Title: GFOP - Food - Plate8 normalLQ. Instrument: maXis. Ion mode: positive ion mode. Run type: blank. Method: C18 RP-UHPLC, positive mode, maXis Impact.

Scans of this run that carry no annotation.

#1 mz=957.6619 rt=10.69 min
87.0445=62
99.0816=47
115.0745=34
117.0908=37
157.1223=33
175.1326=23
200.1210=54
203.1262=24
206.1392=36
233.1754=21
341.1934=20
417.2448=43
475.2860=44
531.3154=20
533.3293=72
591.3716=83
649.4102=73
650.4199=23
707.4570=100
708.4540=27
765.4952=50
766.4982=42
823.5412=56
824.5407=36
881.5839=39
939.6262=40
940.6207=20
957.6649=84

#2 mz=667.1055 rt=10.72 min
136.0618=29
137.0619=11
153.0031=6
155.0222=9
171.0142=11
172.0163=4
283.2520=3
311.2983=4
391.3095=11
392.3095=7
475.2873=4
481.3114=3
496.2775=3
510.3289=5
533.3245=7
609.3321=9
610.3395=7
622.0153=3
643.5841=4
644.5901=4
649.4097=4
651.4261=3
651.7673=4
652.0999=3
663.5157=4
664.5029=4
665.5415=3
667.1052=100

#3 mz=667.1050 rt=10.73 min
87.0445=4
136.0622=20
137.0097=3
137.0638=6
153.0027=4
155.0182=4
171.0141=12
283.2647=2
311.2986=4
369.2397=2
391.3063=4
394.2441=2
417.2486=3
423.2680=4
481.3030=3
481.8059=2
533.3392=2
609.3419=7
610.3508=2
643.5974=3
649.4174=3
651.4344=5
651.7698=5
652.1028=4
663.5018=5
664.5046=3
665.5240=3
667.1043=100

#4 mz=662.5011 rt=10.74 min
87.0442=2
136.0611=100
137.0642=9
365.2205=2
391.3106=3
394.2401=3
417.2440=4
423.2644=4
475.2778=2
481.3000=3
495.2646=3
533.3308=3
539.3415=3
551.3309=3
591.3699=2
607.3885=2
609.3542=2
659.4988=3
662.4987=27

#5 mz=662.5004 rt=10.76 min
136.0614=100
137.0633=6
171.0146=2
417.2450=2
423.2667=3
452.2790=3
475.2893=3
481.3035=3
510.3311=2
651.4249=3
651.7620=2
659.4943=3
662.4996=24

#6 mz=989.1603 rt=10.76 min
87.0441=2
99.0802=1
157.1211=2
200.1195=1
203.1233=1
229.1422=1
417.2466=3
475.2873=3
476.2871=1
533.3330=2
589.3550=1
591.3668=3
592.3815=1
649.4144=3
650.4159=1
707.4655=3
708.4602=2
765.4852=4
766.5065=1
823.5417=2
824.5301=1
881.5806=3
939.6152=2
959.6263=1
986.1838=3
986.6818=6
987.1760=2
989.1602=100

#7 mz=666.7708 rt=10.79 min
87.0456=3
136.0617=30
137.0627=7
153.0023=2
155.0203=2
171.0145=4
283.2658=3
311.2950=3
369.2387=2
391.3084=4
394.7454=2
417.2396=2
423.2635=2
452.2890=3
475.2861=3
481.3047=3
495.2664=2
510.3274=3
533.3275=4
591.3681=3
609.3419=4
649.4171=2
651.4341=5
651.7677=6
652.1054=3
663.5030=7
664.5074=5
666.7699=100

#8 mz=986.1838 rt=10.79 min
87.0444=81
99.0785=38
115.0751=24
117.0906=44
157.1199=56
175.1340=31
177.1199=24
200.1186=51
229.1400=32
235.1588=21
417.2479=77
475.2891=65
476.2935=21
533.3287=62
591.3721=67
592.3779=18
649.4129=72
650.4202=21
707.4559=100
708.4543=41
765.4968=71
766.5007=48
823.5379=61
824.5341=43
881.5707=41
882.5950=25
939.6243=42
986.1855=100

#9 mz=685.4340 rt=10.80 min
384.3270=20
386.3409=19
666.7628=11
667.1018=13
667.4408=7
670.7932=9
682.4586=11
683.3308=8
683.4417=22
683.5483=11
685.4366=100

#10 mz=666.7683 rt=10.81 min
136.0616=26
137.0616=5
171.0140=5
311.2943=2
391.3044=4
394.7460=2
417.2438=3
423.2674=4
423.7673=2
452.2842=2
475.2852=3
481.3075=3
495.2716=2
510.3307=2
533.3289=2
539.3464=2
591.3717=3
609.3393=5
610.3353=2
643.5876=3
649.4141=4
651.4318=7
651.7684=6
652.1074=4
652.4388=2
663.5044=5
664.5081=2
666.7700=100

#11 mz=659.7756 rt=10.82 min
136.0618=100
137.0663=3
200.2358=2
417.2439=4
423.2591=2
452.2818=2
475.2856=3
649.4194=2
657.4363=2
657.5806=2

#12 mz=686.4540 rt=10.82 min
99.0799=5
101.0743=5
394.2459=5
452.2837=5
533.3253=5
649.4118=6
666.7662=7
667.1028=8
670.7869=6
683.1282=6
683.4405=17
684.3707=8
684.4290=9
684.5654=6
686.4476=100

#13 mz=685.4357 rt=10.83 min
667.1147=6
667.4408=8
670.7811=7
671.1230=6
682.4619=9
683.3747=8
683.4530=13
685.4344=100

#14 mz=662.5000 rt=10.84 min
87.0449=3
136.0613=100
137.0630=8
171.0115=3
359.1961=3
365.2179=3
394.2392=2
417.2429=5
418.2468=3
423.2652=4
423.7624=3
452.2861=6
453.2799=2
475.2877=5
481.3027=5
481.8108=3
495.2688=3
533.3331=4
539.3448=4
568.3625=3
591.3768=5
609.3422=3
649.4160=4
651.4321=4
651.7680=5
652.1046=3
659.5016=2
662.4991=23

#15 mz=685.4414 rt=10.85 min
171.0129=6
394.2530=7
423.2654=6
533.3239=8
539.3423=6
667.1066=7
670.7792=7
671.1130=9
682.1392=9
682.4573=9
683.4396=18
685.4395=100

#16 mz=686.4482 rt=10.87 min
423.2662=4
452.2910=3
475.2830=3
510.3293=2
533.3429=2
666.7791=4
667.1118=7
667.4343=3
667.7819=3
670.7817=5
671.1161=6
671.4598=3
683.4385=4
683.5461=4
684.0546=2
684.3903=2
684.4570=3
686.4504=100

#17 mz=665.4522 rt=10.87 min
87.0449=4
136.0618=100
137.0634=5
155.0172=6
171.0142=10
200.1201=5
283.2595=4
311.2999=5
359.2069=4
369.2394=4
391.3066=9
394.2446=6
417.2475=8
423.2652=4
452.2858=7
475.2885=7
533.3297=8
591.3700=4
609.3440=14
610.3421=5
643.5814=5
649.4122=5
651.4348=14
651.7679=10
652.0953=9
662.5026=24
663.3512=6
663.4987=17

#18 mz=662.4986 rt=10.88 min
87.0441=7
136.0614=100
137.0637=7
171.0152=5
359.2010=4
365.2187=5
369.2446=4
391.3027=4
394.2377=7
417.2401=5
423.2659=11
452.2866=9
475.2934=8
481.2980=6
495.2813=4
510.3276=5
533.3315=4
539.3411=5
551.3234=6
568.3629=5
591.3787=6
607.3906=5
609.3464=5
649.4213=5
651.4376=6
651.7626=5
660.4583=4
662.5009=24

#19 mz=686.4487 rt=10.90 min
87.0435=2
359.2062=1
365.2230=2
417.2440=2
423.2647=3
423.7661=2
452.2871=3
452.7824=1
475.2911=2
481.3092=3
510.3250=3
533.3270=3
539.3583=1
568.3683=1
591.3719=1
592.3825=1
649.4046=2
666.7807=2
670.7842=5
671.1196=4
671.4498=2
671.7669=1
683.4333=3
683.5267=1
684.4349=2
686.4498=100

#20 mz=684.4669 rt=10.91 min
87.0457=41
157.1240=29
200.1218=47
394.2407=60
417.2458=46
423.2611=62
452.2826=80
452.7793=32
475.2885=86
476.2928=38
481.3051=52
510.3267=28
510.8274=30
533.3315=33
568.3592=32
591.3728=40
597.3896=40
649.4222=57
670.7864=53
671.1146=100
671.4480=75
671.7947=55
682.4629=52

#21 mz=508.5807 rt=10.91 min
226.2165=3
245.0666=3
253.2633=4
254.2493=14
255.2477=3
271.2723=3
281.2961=3
282.2767=9
284.2902=2
284.3322=2
299.3064=3
417.2076=3
477.2261=3
506.5695=3
508.5802=100

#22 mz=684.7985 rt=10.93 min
87.0456=33
365.2232=27
394.2367=37
417.2437=45
423.2663=72
452.2801=39
452.7857=26
475.2890=57
481.3078=59
481.8052=27
510.3265=41
510.8269=38
533.3284=76
539.3439=37
568.3664=26
568.8708=31
591.3748=35
597.3965=26
649.4141=55
650.4111=25
651.4260=25
670.7810=81
671.1183=100
671.4526=86
671.7834=31
682.4702=35

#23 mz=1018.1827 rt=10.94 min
99.0787=1
117.0924=1
175.1292=1
177.1214=1
200.1215=2
229.1428=1
261.1719=1
417.2481=1
418.2478=1
475.2875=3
533.3316=2
534.3334=1
591.3724=3
649.4107=2
707.4566=2
708.4714=1
765.4977=3
766.4906=1
823.5497=2
824.5474=1
881.5687=2
882.5883=1
939.6256=1
997.6578=1
1015.1929=3
1015.7108=4
1016.2144=2
1018.1799=100

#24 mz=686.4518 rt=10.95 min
87.0455=2
200.1210=1
365.2184=1
394.2395=2
417.2461=2
418.2502=1
423.2614=3
423.7670=2
452.2814=2
452.7882=1
475.2863=3
481.3073=3
481.8187=1
510.3304=2
510.8233=1
533.3295=4
539.3423=1
539.8448=1
568.3733=1
568.8703=1
591.3715=2
649.4147=2
670.7817=4
671.1178=4
671.4553=4
671.7852=2
683.5093=1
686.4516=100

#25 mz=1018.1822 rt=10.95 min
87.0443=2
99.0796=2
157.1199=1
175.1337=1
177.1194=1
200.1225=2
203.1267=1
417.2475=1
475.2901=2
476.2920=1
533.3311=2
534.3312=1
591.3677=1
592.3698=1
649.4118=4
707.4550=2
765.4937=3
766.4982=1
823.5359=2
824.5433=2
881.5839=2
882.5710=1
939.6263=2
997.6651=1
1015.2014=3
1015.7064=4
1016.2033=4
1018.1819=100

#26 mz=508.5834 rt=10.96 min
254.2469=15
255.2491=2
256.2987=2
271.2751=3
281.2960=1
282.2792=16
283.2823=3
284.3338=2
299.3067=3
310.3081=2
506.3556=1
506.5661=2
508.5816=100

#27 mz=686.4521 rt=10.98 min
87.0447=2
200.1207=1
365.2234=1
394.2422=2
394.7434=1
417.2433=3
423.2648=3
423.7672=1
452.2876=2
452.7895=2
475.2867=3
481.3068=2
481.8088=1
510.3260=2
510.8266=1
533.3255=2
539.3447=1
591.3684=2
649.4182=1
650.4213=1
670.7811=4
671.1139=7
671.4532=3
671.7858=2
683.4473=1
683.5354=1
684.4394=1
686.4515=100

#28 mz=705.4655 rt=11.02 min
452.2891=10
476.2911=5
495.2647=7
551.3251=12
607.3950=16
663.4554=12
686.1136=7
686.4485=12
686.7872=12
690.1255=9
690.4529=5
703.5513=9
705.4667=100

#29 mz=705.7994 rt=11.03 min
175.1321=3
200.2367=4
257.2253=3
394.2461=3
452.2894=4
475.2874=5
481.3010=3
495.2688=7
539.3489=4
551.3271=12
552.3245=3
607.3879=6
663.4498=6
664.4570=4
684.9538=3
686.1214=8
686.4495=11
686.7803=4
687.1326=4
690.1323=4
690.4603=4
690.7917=4
703.5004=4
703.5410=4
705.8000=100

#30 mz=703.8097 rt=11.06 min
417.2421=18
423.2627=34
452.7876=21
475.2921=50
481.2970=20
482.3223=19
510.3232=28
533.3295=21
551.3251=29
607.3909=44
649.4031=24
663.4500=42
686.4509=18
690.1332=56
690.4661=84
690.7972=24
691.1387=55
700.5790=100
701.4553=21
701.5692=34
701.8043=18

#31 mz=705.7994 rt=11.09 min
87.0475=2
200.1216=2
259.2462=2
359.2035=2
385.2354=2
394.2420=4
394.7472=2
417.2399=2
423.2620=2
452.2910=3
475.2844=3
481.3004=2
495.2690=3
510.3331=2
533.3309=3
551.3309=4
607.3948=5
649.4089=3
650.4207=2
663.4639=3
664.4625=2
686.1186=2
686.7766=2
690.1316=5
690.4625=5
690.7958=4
691.1257=2
705.7982=100

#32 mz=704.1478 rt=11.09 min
87.0462=28
258.1720=27
394.2457=69
394.7422=41
417.2452=39
452.2823=48
452.7946=36
475.2799=45
481.3068=87
481.8107=36
495.2680=37
510.3260=57
510.8265=31
533.3297=55
534.3390=30
539.3493=65
551.3218=40
568.3646=30
597.3881=32
607.3884=37
649.4216=39
663.4521=59
690.1307=100
690.4606=45
690.8055=89
700.5842=64
701.5795=58
701.8094=36

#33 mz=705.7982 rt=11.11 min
87.0459=3
99.0809=1
200.1244=2
385.2369=2
394.2392=3
423.2655=2
423.7651=2
452.2792=2
475.2841=3
481.3021=2
495.2627=3
510.3243=2
510.8365=1
533.3293=4
539.3486=2
551.3299=5
591.3748=3
607.3884=4
608.3963=1
649.4211=2
663.4547=4
664.4436=2
690.1305=4
690.4620=8
690.7924=3
691.1419=2
703.5167=3
705.7990=100

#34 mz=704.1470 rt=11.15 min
87.0448=37
200.1218=28
394.2433=54
394.7478=20
417.2446=52
423.2662=46
423.7668=32
443.2889=19
452.2829=36
475.2841=47
481.3079=58
481.8063=30
510.3267=31
533.3304=40
539.3527=38
539.8522=22
551.3229=19
568.8690=19
591.3715=43
607.3873=33
649.4092=38
671.0995=19
690.1279=100
690.4630=56
690.7971=53
691.1321=54
701.3919=19
701.5255=21

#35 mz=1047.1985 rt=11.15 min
157.1208=3
475.2886=2
533.3191=2
591.3701=3
649.4017=2
707.4578=3
765.5114=3
766.4978=2
823.5264=2
1044.2275=3
1044.7341=5
1045.2378=6
1047.2031=100

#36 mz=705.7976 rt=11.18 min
200.1209=2
365.2249=1
394.2427=2
417.2436=2
423.2661=2
423.7664=2
452.2852=4
452.7839=1
475.2861=2
481.3076=2
481.8103=1
495.2684=1
510.3224=2
510.8297=1
533.3339=2
539.3544=2
551.3258=2
568.3698=2
591.3682=2
607.3926=2
626.9123=1
649.4110=2
663.4524=1
690.1321=4
690.4612=5
690.8004=3
691.1357=1
705.7983=100

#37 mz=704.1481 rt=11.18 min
87.0452=35
200.1210=23
359.2008=25
365.2218=42
394.2431=47
394.7445=29
417.2435=51
423.2633=64
423.7683=26
452.2814=73
475.2901=70
481.3054=62
481.8063=41
510.3297=32
533.3303=58
539.3455=57
539.8503=36
568.3663=37
591.3752=58
597.3925=29
607.3955=25
626.9158=24
649.4111=54
663.4526=25
690.1244=87
690.4688=100
690.7996=85
691.1263=36

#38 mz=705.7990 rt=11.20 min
200.1192=1
359.2018=1
365.2216=1
394.2425=2
417.2504=2
418.2526=1
423.2596=2
423.7676=1
452.2845=1
452.7847=2
475.2887=2
481.3041=3
481.8072=1
510.3268=1
533.3331=2
539.3497=2
568.3667=1
591.3686=2
597.3895=1
597.8920=1
607.3917=2
649.4153=2
663.4491=1
690.1288=3
690.4619=4
690.7950=2
691.1311=1
705.7982=100

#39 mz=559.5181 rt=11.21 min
200.2322=2
557.4374=8
557.5004=4
559.5174=100

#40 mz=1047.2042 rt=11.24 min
99.0805=2
359.2037=2
475.2923=1
533.3231=3
591.3796=2
649.4221=3
707.4504=5
765.5046=4
823.5401=2
824.5427=1
881.5802=2
939.6240=2
997.6548=2
1044.2310=4
1044.7218=4
1045.1636=1
1045.2235=3
1045.7040=1
1047.2019=100

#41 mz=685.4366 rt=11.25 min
200.2381=2
683.4512=2
683.5311=4
685.4359=100

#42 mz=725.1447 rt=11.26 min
394.2437=2
452.7790=2
475.2861=3
481.3099=4
510.3242=2
539.3500=2
551.3243=2
607.3898=2
609.3422=3
649.4185=2
685.3134=3
685.4352=88
686.4423=29
687.4417=7
688.4481=2
705.4614=10
705.7951=9
706.1296=3
706.4686=4
706.7966=2
707.4446=2
709.4733=4
709.8104=4
710.1520=3
723.5942=3
725.1451=100

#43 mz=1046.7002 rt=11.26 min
87.0462=2
157.1210=4
417.2417=3
533.3356=3
591.3580=2
649.4131=5
707.4506=3
765.5034=3
823.5419=2
824.5576=2
1044.2219=5
1044.7278=4
1046.6980=100

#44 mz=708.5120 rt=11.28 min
439.2078=3
495.2643=31
496.2730=11
551.3286=45
552.3311=20
553.3391=3
607.3901=57
608.3950=26
609.3952=4
663.4524=50
664.4561=26
665.4598=6
690.1248=6
690.4655=4
690.7980=4
705.4637=98
705.5907=2
705.7979=100
706.1347=75
706.3904=2
706.4713=41
706.8085=17
708.5052=2

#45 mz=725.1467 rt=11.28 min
495.2597=2
551.3265=2
607.3947=3
685.4355=100
686.4394=42
687.4424=6
725.1473=49

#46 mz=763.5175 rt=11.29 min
101.0712=100
102.0738=6
382.3987=5
705.8083=2

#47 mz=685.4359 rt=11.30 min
683.4279=1
685.4359=100

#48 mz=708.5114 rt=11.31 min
439.2032=9
440.2106=3
495.2661=61
496.2684=17
497.2756=3
551.3287=84
552.3325=31
553.3358=7
607.3908=100
608.3949=37
609.3984=6
663.4531=85
664.4578=41
665.4601=9
690.4632=3
705.4650=32
705.7984=34
706.1336=27
706.4735=16
706.8127=9
708.5082=4

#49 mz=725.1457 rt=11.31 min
495.2659=3
551.3291=3
607.3929=3
685.4353=100
686.4390=41
687.4421=7
709.8052=2
725.1459=52

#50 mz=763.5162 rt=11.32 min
101.0714=100
102.0750=5
382.4048=4
761.5862=3
763.5125=14

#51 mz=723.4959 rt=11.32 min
423.2658=2
475.2875=2
495.2675=3
551.3281=3
607.3890=3
663.4525=3
685.4365=100
686.4390=26
687.4393=4
709.4748=3
709.8101=4
